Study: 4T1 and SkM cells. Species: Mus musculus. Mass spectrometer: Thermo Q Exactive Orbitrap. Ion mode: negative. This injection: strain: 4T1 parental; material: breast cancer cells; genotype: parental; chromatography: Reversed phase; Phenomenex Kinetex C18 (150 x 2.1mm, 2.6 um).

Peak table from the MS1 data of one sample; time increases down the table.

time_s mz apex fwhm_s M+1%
133 397.254 6.3e3 31 -
133 212.094 5.9e3 3 -
133 162.066 5.0e3 7 -
133 197.154 5.0e3 4 -
133 165.077 4.4e3 14 -
133 201.089 3.8e3 5 -
133 138.030 3.4e3 8 -
133 216.089 2.6e3 3 -
133 403.289 5.7e4 30 -
133 406.307 7.5e3 19 -
133 248.582 6.3e3 4 -
133 285.111 6.1e3 8 -
133 611.403 4.3e3 15 -
133 546.266 3.7e3 19 -
133 417.173 2.3e3 7 -
134 131.035 1.0e5 6 -
134 130.040 6.0e4 8 -
134 132.056 4.1e4 9 -
134 157.051 3.7e4 9 -
134 147.030 3.6e4 5 -
134 141.020 3.3e4 5 -
134 155.035 2.9e4 2 -
134 120.019 2.6e4 6 -
134 134.035 2.5e4 8 -
134 170.046 2.4e4 3 -
134 156.031 2.3e4 3 -
134 159.067 2.1e4 9 -
134 182.046 1.9e4 2 -
134 184.062 1.9e4 3 -
134 159.030 1.8e4 8 -
134 146.035 1.5e4 5 -
134 144.019 1.3e4 6 -
134 161.046 1.3e4 8 -
134 142.015 1.2e4 5 -
134 128.012 1.1e4 6 -
134 124.014 1.1e4 9 -
134 196.062 1.1e4 5 -
134 173.046 1.1e4 3 -
134 169.051 1.1e4 8 -
134 133.014 1.1e4 6 -
134 174.041 1.1e4 5 -
134 197.057 1.1e4 8 -
134 171.030 1.0e4 6 -
134 213.089 1.0e4 6 -
134 146.071 1.0e4 7 -
134 144.042 9.9e3 5 -
134 167.036 9.5e3 5 -
134 149.046 9.1e3 8 -
134 146.046 9.0e3 2 -
134 200.057 9.0e3 5 -
134 158.035 8.5e3 9 -
134 188.057 8.3e3 4 -
134 183.042 8.3e3 5 -
134 187.062 7.7e3 5 -
134 175.062 7.6e3 14 -
134 198.041 7.1e3 5 -
134 184.026 7.1e3 7 -
134 140.024 6.8e3 5 -
134 183.031 6.5e3 5 -
134 160.062 6.5e3 9 -
134 132.030 6.4e3 5 -
134 181.051 6.2e3 5 -
134 174.078 5.7e3 13 -
134 202.073 5.2e3 4 -
134 368.193 5.0e3 13 -
134 158.071 4.9e3 5 -
134 146.054 4.8e3 8 -
134 160.051 4.6e3 4 -
134 148.014 4.5e3 4 -
134 188.093 4.3e3 8 -
134 187.073 3.8e3 5 -
134 136.014 3.8e3 5 -
134 119.060 3.5e3 5 -
134 185.154 8.3e4 3 10
134 515.450 1.2e4 3 -
135 165.040 9.4e4 2 -
135 198.078 9.7e3 7 -
135 149.009 9.0e3 3 -
135 134.071 5.7e3 13 -
135 205.072 4.8e3 8 -
135 239.105 3.3e3 5 -
135 92.024 6.2e4 3 -
135 90.008 5.9e4 3 -
135 145.051 5.8e4 9 -
135 133.051 4.7e4 9 -
135 116.024 3.1e4 3 -
135 118.040 3.1e4 8 -
135 91.029 2.9e4 3 -
135 108.019 2.6e4 3 -
135 104.024 2.5e4 5 -
135 93.008 2.5e4 3 -
135 117.019 2.2e4 2 -
135 99.019 1.8e4 4 -
135 171.067 1.8e4 13 -
135 124.050 1.8e4 9 -
135 107.024 1.4e4 9 -
135 168.031 1.4e4 5 -
135 118.003 1.2e4 5 -
135 148.051 1.2e4 8 -
135 69.008 1.1e4 4 -
135 123.055 1.0e4 9 -
135 144.056 1.0e4 8 -
135 186.041 9.9e3 5 -
135 110.035 9.7e3 15 -
135 66.008 9.1e3 8 -
135 89.013 8.5e3 12 -
135 161.082 7.2e3 13 -
135 200.094 6.8e3 12 -
135 210.078 6.3e3 13 -
135 121.039 6.0e3 11 -
135 65.997 5.8e3 8 -
135 108.055 5.2e3 7 -
135 189.078 4.4e3 11 -
135 227.105 4.1e3 8 -
135 307.202 3.5e3 9 -
135 190.073 3.5e3 3 -
135 345.283 2.6e3 10 -
135 523.217 2.3e3 11 -
136 779.517 1.3e4 14 -
136 429.213 7.5e3 7 -
136 283.228 5.8e3 3 -
136 383.258 4.0e3 20 -
136 75.007 2.8e3 5 -
136 341.174 9.4e4 19 -
136 107.035 8.8e4 3 -
136 120.055 3.7e4 9 -
136 405.304 3.1e4 32 -
136 122.035 2.9e4 9 -
136 109.039 2.8e4 3 -
136 158.046 1.9e4 2 -
136 156.031 1.8e4 2 -
136 163.062 1.8e4 8 -
136 143.035 1.7e4 2 -
136 172.062 1.7e4 8 -
136 186.078 1.6e4 9 -
136 182.046 1.5e4 2 -
136 145.015 1.5e4 5 -
136 136.050 1.3e4 8 -
136 130.027 1.2e4 8 -
136 379.244 1.1e4 19 -
136 135.030 1.1e4 2 -
136 119.024 1.0e4 8 -
136 132.019 1.0e4 3 -
136 68.013 9.1e3 5 -
136 82.028 9.0e3 15 -
136 225.089 8.1e3 9 -
136 99.924 7.2e3 8 -
136 211.073 6.8e3 11 -
136 237.089 6.5e3 8 -
136 80.024 6.2e3 13 -
136 133.040 6.1e3 12 -
136 150.030 5.4e3 10 -
136 223.073 5.3e3 6 -
136 135.066 4.8e3 8 -
136 211.170 4.0e3 3 -
136 452.329 3.4e3 4 -
136 148.062 3.2e3 11 -
136 194.048 2.5e3 5 -
137 425.186 6.4e4 23 25
137 311.202 2.9e4 1 -
137 125.899 9.1e3 7 -
137 456.271 6.9e3 11 -
137 285.244 4.8e3 3 -
137 545.210 4.2e3 20 -
137 561.438 3.6e3 9 -
137 417.305 2.7e3 7 -
137 614.562 2.1e3 6 -
137 78.917 3.9e3 3 -
137 127.050 2.7e3 5 -
137 619.483 2.6e3 4 -
138 250.145 4.9e4 2 -
138 797.113 4.9e4 1 -
138 470.261 3.0e4 33 -
138 361.279 2.7e4 35 -
138 525.202 2.4e4 19 37
138 342.176 1.9e4 18 -
138 404.292 1.9e4 28 -
138 701.540 1.1e4 9 -
138 513.238 9.5e3 17 -
138 521.219 8.0e3 17 -
138 468.233 6.7e3 8 -
138 509.261 6.5e3 23 -
138 315.254 6.2e3 2 -
138 295.228 5.1e3 5 -
138 151.039 4.7e3 17 -
138 403.138 2.9e3 7 -
139 407.265 6.9e4 43 -
139 444.245 5.7e4 30 -
139 343.171 3.7e4 18 -
139 132.867 3.2e4 7 -
139 306.201 2.9e4 18 -
139 381.260 1.2e4 23 -
139 677.449 6.2e3 2 -
139 401.141 5.7e3 15 -
139 381.241 4.5e3 17 -
139 781.519 3.5e3 12 -
139 264.161 2.7e3 2 -
139 226.801 2.7e3 9 -
139 503.210 2.3e3 3 -
139 107.035 7.1e4 5 -
139 133.051 4.2e4 4 -
139 107.043 3.8e4 5 -
139 120.055 3.0e4 4 -
139 99.924 9.2e3 6 -
139 177.077 5.5e3 14 -
139 252.100 5.0e3 11 -
139 164.046 4.0e3 14 -
139 155.082 2.5e3 6 -
140 337.143 7.4e4 1 -
140 529.466 4.4e4 2 36
140 299.259 1.9e4 4 24
140 125.899 5.8e3 8 -
140 527.201 3.1e3 13 -
140 297.244 4.6e4 3 17
140 379.297 5.2e3 36 -
140 424.273 4.3e3 16 -
141 183.067 5.6e3 13 -
141 173.046 5.4e3 3 -
141 178.061 5.4e3 13 -
141 160.062 4.4e3 3 -
141 115.002 2.6e3 10 -
141 99.007 2.4e3 4 -
141 92.024 4.4e4 5 -
141 130.040 3.4e4 4 -
142 145.051 4.2e4 5 -
142 90.008 3.8e4 2 -
142 446.242 2.3e4 29 -
142 408.268 2.1e4 27 -
142 269.212 1.7e4 2 -
142 159.067 1.7e4 6 -
142 136.862 1.6e4 10 -
142 159.030 9.4e3 3 -
142 69.008 9.3e3 4 -
142 119.024 7.4e3 4 -
142 702.542 5.3e3 11 -
142 614.358 4.3e3 16 -
142 410.257 3.5e3 4 -
142 212.005 3.1e3 11 -
142 201.906 2.8e3 4 -
142 118.931 2.5e4 8 -
142 225.186 2.3e4 2 -
142 219.175 1.3e4 2 -
142 100.960 3.5e3 22 -
142 405.287 3.4e3 10 -
142 599.369 3.1e3 3 -
142 389.520 2.8e3 2 -
142 171.019 2.8e3 11 -
143 96.055 5.7e3 14 -
143 161.913 2.9e3 8 -
143 239.060 5.2e4 2 -
143 165.040 1.5e4 3 -
143 223.028 1.2e4 1 -
143 450.296 7.5e3 22 -
144 485.069 7.5e4 1 23
144 282.252 2.5e3 3 -
144 378.277 2.3e3 4 -
144 470.285 9.1e3 18 -
144 586.531 4.7e3 22 -
144 495.318 4.5e3 25 -
145 373.278 3.0e4 35 -
145 423.274 3.0e4 2 -
145 437.291 2.8e4 1 -
145 378.304 8.7e3 40 -
145 641.573 6.4e3 10 -
145 521.258 5.1e3 16 -
145 528.255 4.8e3 18 -
145 427.184 4.0e3 4 -
145 529.302 3.5e3 14 -
145 332.175 3.1e3 6 -
145 595.372 2.5e3 5 -
145 248.080 4.0e4 2 26
145 118.931 3.0e4 4 -
145 449.295 2.2e4 42 -
145 347.262 1.9e4 38 26
145 373.261 1.1e4 2 -
145 246.122 8.9e3 3 -
145 387.276 8.7e3 2 -
145 241.072 8.2e3 3 -
145 185.118 4.4e3 19 -
145 765.557 3.7e3 5 -
145 389.097 3.3e3 11 -
146 213.186 6.0e4 2 13
146 543.482 1.3e4 2 -
146 227.793 4.8e3 6 -
146 171.011 4.2e3 28 -
146 90.026 3.8e3 7 -
146 411.251 3.7e3 15 -
146 184.915 3.6e3 4 -
146 173.118 3.5e3 9 -
146 671.268 6.2e4 2 35
146 120.055 1.7e4 4 -
146 698.287 1.5e4 2 -
146 361.260 6.9e3 4 -
146 187.097 4.7e3 5 -
146 146.071 3.5e3 3 -
147 145.051 1.8e4 5 -
147 132.056 1.7e4 8 -
147 753.226 1.5e4 2 -
147 171.067 7.9e3 3 -
147 223.798 3.4e4 7 15
147 589.337 9.7e3 15 -
147 545.264 9.3e3 31 34
147 362.281 6.5e3 18 -
147 466.309 6.0e3 21 -
147 425.267 5.3e3 30 -
147 138.066 5.2e3 3 -
147 107.037 4.2e3 3 -
147 141.066 3.5e3 7 -
147 614.563 3.4e3 24 -
147 166.017 3.1e3 29 -
147 138.859 3.0e3 7 -
147 642.576 2.8e3 4 -
147 100.003 2.8e3 9 -
147 187.072 2.7e3 4 -
147 266.152 2.6e3 7 -
147 375.094 2.6e3 9 -
147 99.922 2.3e3 3 -
147 153.030 2.2e3 4 -
147 246.805 2.1e3 3 -
148 327.233 6.6e4 1 -
148 107.035 2.8e4 3 -
148 92.024 1.4e4 3 -
148 109.039 1.3e4 3 -
148 251.202 1.0e4 2 -
148 91.029 9.1e3 3 -
148 409.255 7.1e3 16 -
148 503.210 4.3e3 7 -
148 389.068 3.1e3 10 -
148 115.002 3.0e3 5 -
148 172.097 2.8e3 9 -
148 130.013 1.9e3 4 -
148 94.979 2.1e4 17 -
148 171.102 1.3e4 5 -
148 125.899 9.6e3 10 -
148 277.218 6.9e3 2 -
148 180.923 5.5e3 35 -
148 157.991 4.9e3 21 -
148 103.002 2.6e3 4 -
148 138.030 2.6e3 10 -
148 129.030 2.3e3 3 -
149 465.307 2.1e4 32 -
149 611.383 1.9e4 39 48
149 239.202 1.9e4 2 -
149 393.286 9.3e3 8 -
149 495.300 5.7e3 15 -
149 671.351 5.0e3 17 -
149 201.088 4.7e3 26 -
149 178.880 3.9e3 8 -
149 590.339 3.7e3 20 -
149 389.520 3.2e3 3 -
149 514.239 2.9e3 9 -
149 217.854 2.7e3 4 -
149 401.141 2.5e3 3 -
149 445.239 8.3e4 31 -
149 403.325 4.6e4 65 27
149 378.292 3.3e4 48 -
149 536.381 1.8e4 68 -
149 467.233 1.7e4 23 -
149 597.368 1.7e4 28 48
149 846.622 1.3e4 27 -
149 527.253 1.2e4 23 -
149 611.329 1.1e4 22 44
149 99.924 1.0e4 8 -
149 780.519 7.9e3 19 -
149 452.329 7.5e3 5 -
149 535.274 7.4e3 16 53
149 481.302 7.1e3 20 -
149 522.392 6.1e3 13 -
149 447.236 6.0e3 20 -
149 419.319 5.7e3 38 -
149 539.326 4.1e3 23 -
149 184.937 3.5e3 5 -
149 511.230 3.0e3 9 -
149 405.287 2.6e3 6 -
149 194.049 2.6e3 7 -
149 388.298 1.0e4 31 -
149 374.282 8.2e3 28 -
149 663.487 4.4e3 16 -
149 525.310 4.0e3 13 -
149 301.238 3.4e3 11 -
149 147.945 2.6e3 6 -
150 557.109 2.9e4 1 -
150 131.035 2.7e4 3 -
150 122.035 1.2e4 7 -
150 91.002 5.1e3 33 -
150 248.960 3.9e3 30 -
150 581.358 3.1e3 2 -
150 407.282 3.0e3 8 -
150 107.922 2.3e3 3 -
150 485.069 2.1e4 2 -
150 299.259 1.2e4 2 -
150 221.082 3.7e3 23 -
150 595.373 3.0e3 4 -
151 107.035 3.9e4 5 -
151 145.051 2.3e4 5 -
151 109.039 2.1e4 4 -
151 163.062 9.7e3 5 -
151 213.089 4.8e3 5 -
151 65.013 4.3e3 4 -
151 170.943 3.0e3 5 -
